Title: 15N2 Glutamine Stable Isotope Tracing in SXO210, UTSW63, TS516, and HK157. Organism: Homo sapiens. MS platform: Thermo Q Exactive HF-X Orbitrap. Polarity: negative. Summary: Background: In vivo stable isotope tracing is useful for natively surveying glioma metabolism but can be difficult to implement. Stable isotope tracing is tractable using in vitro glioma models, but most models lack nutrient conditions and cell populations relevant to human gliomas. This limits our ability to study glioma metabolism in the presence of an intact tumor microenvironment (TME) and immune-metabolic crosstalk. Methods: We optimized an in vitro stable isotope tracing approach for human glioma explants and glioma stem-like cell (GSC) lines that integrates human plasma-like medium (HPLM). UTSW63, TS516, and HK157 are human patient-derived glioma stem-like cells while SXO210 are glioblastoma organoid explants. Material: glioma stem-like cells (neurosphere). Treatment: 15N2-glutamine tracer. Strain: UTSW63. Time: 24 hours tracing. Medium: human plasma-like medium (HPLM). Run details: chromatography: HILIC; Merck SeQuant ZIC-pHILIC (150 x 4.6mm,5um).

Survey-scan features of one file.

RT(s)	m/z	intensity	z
76	87.045	1.3e6	-
77	124.999	1.3e7	-
77	73.029	3.1e6	-
77	155.001	2.0e6	-
77	208.000	1.8e6	-
78	109.004	4.0e6	-
79	136.015	4.3e6	-
79	185.994	1.9e6	-
80	124.999	1.4e7	-
80	260.032	1.4e6	-
82	223.037	4.1e6	-
82	157.123	1.4e6	1
82	87.045	1.2e6	1
87	73.029	3.2e6	-
87	101.061	2.9e6	-
88	94.980	9.1e6	-
88	172.958	9.4e5	-
91	124.999	1.5e7	-
91	168.989	6.3e6	-
92	223.037	4.2e6	-
94	168.989	6.2e6	-
94	143.107	5.4e6	1
94	164.010	3.8e6	-
94	141.017	1.9e6	-
94	185.994	1.9e6	-
96	172.958	1.5e6	-
96	179.021	8.5e5	-
96	192.048	8.4e5	-
97	124.999	1.6e7	-
97	212.021	1.6e7	-
97	223.037	4.6e6	-
97	109.004	4.2e6	-
97	136.999	2.9e6	-
97	208.000	1.9e6	-
97	208.026	1.8e6	-
97	72.993	7.0e5	-
101	100.945	9.1e5	-
102	168.989	5.6e6	-
102	192.049	4.6e6	1
102	73.029	3.0e6	-
103	136.015	4.6e6	-
103	185.994	2.2e6	1
103	333.091	1.8e6	1
103	137.940	1.6e6	-
104	94.981	1.1e7	-
104	185.010	4.5e6	-
104	109.004	4.4e6	-
104	208.000	2.0e6	-
104	208.026	1.7e6	1
104	172.958	1.5e6	-
104	289.101	8.8e5	1
105	98.949	1.3e8	1
107	98.949	1.6e8	1
107	100.927	1.0e6	-
108	98.949	1.7e8	1
108	100.927	9.7e5	-
108	220.887	7.0e5	-
109	212.021	1.6e7	-
109	94.980	1.2e7	-
109	100.965	9.8e5	-
110	185.010	4.5e6	-
110	101.061	2.4e6	-
111	98.949	4.8e7	-
112	185.027	1.5e6	1
114	136.015	4.3e6	-
114	135.945	4.1e6	-
114	164.010	3.9e6	1
114	242.176	2.2e6	1
114	207.012	1.9e6	1
114	181.015	8.1e5	-
114	464.278	6.9e5	-
116	124.999	3.1e7	1
118	248.080	1.1e6	-
119	124.999	4.3e7	1
119	94.980	1.1e7	-
120	115.076	7.8e6	1
120	129.055	4.7e6	-
120	223.037	4.3e6	-
122	94.980	1.2e7	-
122	136.015	4.6e6	-
122	185.010	4.5e6	-
122	155.001	3.4e6	-
122	172.958	2.2e6	-
122	76.970	1.8e6	-
122	213.024	1.6e6	-
122	192.082	1.5e6	2
122	180.031	1.3e6	-
122	366.049	1.0e6	-
122	166.054	7.5e5	-
123	185.074	9.4e5	2
124	73.029	3.1e6	-
124	204.124	7.1e5	-
127	168.989	7.2e6	-
134	124.999	7.6e6	-
137	94.980	6.7e6	-
137	223.037	3.5e6	-
137	109.004	3.4e6	-
138	73.029	3.1e6	-
138	135.945	1.8e6	-
138	156.990	8.7e5	-
139	181.015	9.6e5	1
143	73.029	3.1e6	-
144	185.010	3.8e6	-
144	223.037	3.7e6	-
144	208.026	1.5e6	-
144	172.958	1.5e6	-
144	208.000	1.5e6	-
145	94.980	8.7e6	-
145	119.035	1.1e6	-
146	124.999	1.2e7	-
146	101.061	2.9e6	-
146	135.945	2.3e6	-
147	168.989	6.3e6	-
148	109.004	3.7e6	-
151	223.037	3.6e6	-
154	124.999	9.8e6	-
155	73.029	3.1e6	-
158	101.061	2.9e6	-
160	124.999	1.2e7	-
160	87.045	1.1e6	-
161	223.037	3.7e6	-
161	164.010	3.3e6	-
162	168.989	6.5e6	-
162	172.958	1.9e6	-
162	208.026	1.5e6	-
162	166.054	8.1e5	-
165	94.980	9.6e6	-
167	136.015	3.9e6	-
167	172.958	1.9e6	-
167	119.035	9.0e5	-
169	185.010	3.8e6	-
169	185.994	1.8e6	-
171	136.015	4.1e6	-
171	164.010	3.4e6	-
171	101.061	3.3e6	-
171	208.000	1.7e6	-
173	94.980	9.1e6	-
173	168.989	6.1e6	-
174	223.037	4.0e6	-
174	179.021	6.8e5	-
178	124.999	1.3e7	1
178	136.015	4.0e6	-
178	101.061	3.4e6	-
178	73.029	3.0e6	-
179	109.004	3.9e6	-
181	168.989	6.3e6	-
182	212.021	1.4e7	-
182	223.037	4.3e6	-
182	185.010	4.2e6	-
182	164.010	3.4e6	-
182	135.945	2.9e6	-
182	172.958	2.4e6	1
182	185.994	1.9e6	-
182	208.000	1.7e6	-
182	353.049	1.1e6	-
182	166.054	8.5e5	-
185	73.029	2.9e6	-
186	164.010	3.4e6	-
186	101.061	3.0e6	-
189	223.037	4.1e6	-
191	94.980	9.9e6	-
191	76.970	1.3e6	-
194	156.991	9.2e5	-
195	124.999	1.4e7	1
195	212.021	1.4e7	-
195	94.980	1.0e7	-
195	168.989	5.8e6	-
195	136.015	4.3e6	-
195	223.037	4.2e6	-
195	109.004	3.9e6	-
195	73.029	2.9e6	-
195	135.945	2.8e6	-
196	185.010	4.2e6	-
196	155.001	3.0e6	-
196	172.958	2.3e6	-
202	223.037	4.1e6	-
202	172.958	2.2e6	-
203	124.999	1.4e7	1
203	212.021	1.4e7	-
203	136.015	4.4e6	-
203	164.010	3.3e6	-
203	185.994	1.8e6	-
205	208.026	1.5e6	-
208	94.980	9.7e6	1
209	73.029	2.9e6	-
210	124.999	1.3e7	-
210	168.989	5.4e6	-
212	146.966	1.0e6	-
214	124.999	1.0e7	-
214	94.981	6.7e6	-
215	73.029	2.3e6	-
217	223.037	4.0e6	-
217	136.015	3.7e6	-
217	164.010	3.0e6	-
217	185.994	1.6e6	-
217	208.026	1.4e6	-
217	146.966	1.2e6	-
219	94.980	4.9e6	-
219	138.940	1.1e6	-
221	109.004	3.4e6	-
225	135.945	1.5e6	-
226	168.989	6.1e6	-
228	135.945	1.3e6	-
228	119.035	1.2e6	-
229	94.980	5.8e6	-
230	172.958	1.2e6	-
230	87.045	1.2e6	-
234	94.980	5.7e6	-
234	121.029	3.2e6	-
235	73.029	3.0e6	-
236	124.999	1.0e7	-
237	101.061	2.8e6	-
237	135.945	8.8e5	-
240	168.989	7.3e6	-
240	87.045	1.6e6	-
241	121.029	1.4e7	1
242	121.029	1.5e7	1
242	73.029	3.0e6	-
243	124.999	9.5e6	-
244	73.029	3.0e6	-
246	94.980	5.1e6	-
247	73.029	3.2e6	-
248	146.966	8.2e5	-
252	168.989	7.6e6	-
252	223.037	2.3e6	-
254	73.029	3.0e6	-
254	185.010	2.3e6	-
255	94.981	4.1e6	1
257	223.037	2.1e6	-
257	87.045	1.3e6	-
259	168.989	8.1e6	1
260	73.029	2.9e6	1
260	166.054	8.5e5	-
262	229.048	1.8e6	-
262	136.999	1.0e6	-
262	172.958	1.0e6	-
267	73.029	2.8e6	-
268	141.017	3.8e6	-
268	146.966	9.5e5	-
270	124.999	5.5e6	-
270	172.958	1.1e6	-
272	73.029	2.9e6	-
273	87.045	1.1e6	-
274	186.113	7.7e5	1
277	124.999	4.8e6	-
277	166.054	8.7e5	-
279	112.051	1.6e6	1
283	168.989	7.5e6	-
284	220.101	4.2e6	1
284	136.999	8.5e5	-
286	94.980	3.3e6	-
289	101.061	2.8e6	-
289	73.029	2.3e6	-
290	212.021	5.4e6	-
290	124.999	4.5e6	-
290	185.010	1.4e6	-
291	168.989	6.5e6	-
293	229.048	2.5e6	-
293	73.029	2.3e6	-
293	166.054	9.1e5	-
295	141.017	5.6e6	-
295	124.999	4.0e6	-
295	119.035	1.9e6	-
296	168.989	6.1e6	-
297	185.010	1.4e6	-
299	155.001	1.9e6	-
299	172.958	1.0e6	-
300	73.029	2.2e6	-
301	229.048	2.7e6	-
301	136.015	1.8e6	-
301	164.010	1.2e6	-
302	94.981	2.2e6	-
304	212.021	5.0e6	-
304	136.015	1.8e6	-
304	164.010	1.2e6	-
306	124.999	3.9e6	-
307	87.045	9.1e5	-
308	229.048	2.8e6	-
308	101.061	2.5e6	-
309	73.029	2.2e6	-
309	172.958	9.4e5	-
311	146.966	1.0e6	-
313	141.017	7.1e6	-
313	103.040	9.4e5	1
314	87.009	1.1e6	-
314	172.957	9.0e5	-
315	124.999	3.8e6	-
316	101.061	2.5e6	-
316	73.029	2.1e6	-
316	87.009	1.9e6	1
317	223.037	1.2e6	-
318	119.035	2.3e6	-
321	141.017	9.2e6	-
323	73.029	1.3e6	-
327	229.047	2.8e6	-
327	164.071	7.8e5	-
331	164.071	3.2e6	1
333	119.035	2.7e6	-
334	141.017	1.0e7	-
334	168.989	4.4e6	-
335	146.966	1.1e6	-
336	124.999	3.6e6	-
336	130.087	2.0e6	-
336	223.037	1.2e6	-
340	130.087	4.9e6	1
341	124.999	3.8e6	-
341	73.029	1.6e6	-
341	136.015	1.5e6	-
341	146.966	1.3e6	-
342	141.017	1.1e7	-
342	119.035	3.3e6	1
343	218.103	2.8e6	1
347	73.029	1.4e6	-
348	141.017	1.1e7	-
348	146.966	1.8e6	-
348	201.025	8.6e5	-
349	166.018	1.2e6	1
350	156.991	3.0e6	-
351	119.035	3.9e6	-
351	124.999	3.1e6	-
351	73.029	1.4e6	-
351	155.001	1.3e6	-
354	212.021	3.9e6	-
354	73.029	1.4e6	-
354	162.940	9.2e5	-
357	146.966	1.0e7	-
358	168.989	3.3e6	-
359	201.025	1.1e6	-
361	185.010	1.1e6	-
361	72.993	7.2e5	-
363	73.029	1.2e6	-
363	89.024	1.1e6	-
363	164.010	8.9e5	-
363	72.993	7.6e5	-
363	203.082	7.4e5	-
365	89.024	5.2e6	-
368	119.035	3.0e6	-
368	203.082	1.1e6	1
369	89.024	3.1e7	1
370	141.017	1.1e7	-
370	187.042	1.4e6	1
370	171.027	9.8e5	1
371	89.024	3.3e7	1
371	168.989	2.9e6	-
372	89.024	2.4e7	1
372	136.015	1.2e6	-
374	89.024	1.5e7	-
375	89.024	8.3e6	-
375	201.025	1.2e6	-
376	124.999	2.9e6	-
376	146.966	1.3e6	-
377	141.017	1.3e7	-
377	217.003	9.5e5	-
379	172.958	8.1e5	-
381	73.029	8.9e5	-
382	119.035	3.5e6	-
382	156.991	3.3e6	1
383	101.061	1.7e6	-
383	164.010	8.7e5	-
384	201.025	1.4e6	1
384	136.015	1.2e6	-
386	116.035	9.1e5	1
388	119.035	3.8e6	-
390	196.059	8.5e5	1
391	212.021	3.8e6	-
391	116.071	2.6e6	1
391	155.001	1.3e6	-
391	73.029	8.5e5	-
391	151.061	8.0e5	1
393	114.056	4.7e6	-
393	128.035	2.2e6	1
397	128.035	2.4e6	1
397	127.001	2.0e6	1
397	155.001	1.1e6	-
400	237.091	8.6e6	1
400	319.094	8.9e5	1
400	259.073	7.6e5	1
402	124.999	2.7e6	-
403	73.029	8.6e5	-
404	156.991	3.3e6	-
404	223.037	9.8e5	-
405	141.017	1.2e7	-
405	119.035	3.7e6	-
405	136.015	1.3e6	-
405	217.003	1.2e6	1
406	124.999	2.7e6	-
406	201.025	1.6e6	1
410	141.017	1.2e7	-
411	180.066	1.3e6	-
411	215.032	7.9e5	-
411	73.029	7.3e5	-
412	119.035	3.6e6	-
413	172.958	1.1e6	-
416	156.991	2.7e6	-
416	89.024	8.4e5	-
419	73.029	9.7e5	-
419	164.010	8.0e5	-
420	172.958	1.1e6	-
423	119.035	3.9e6	-
424	124.999	1.9e6	-
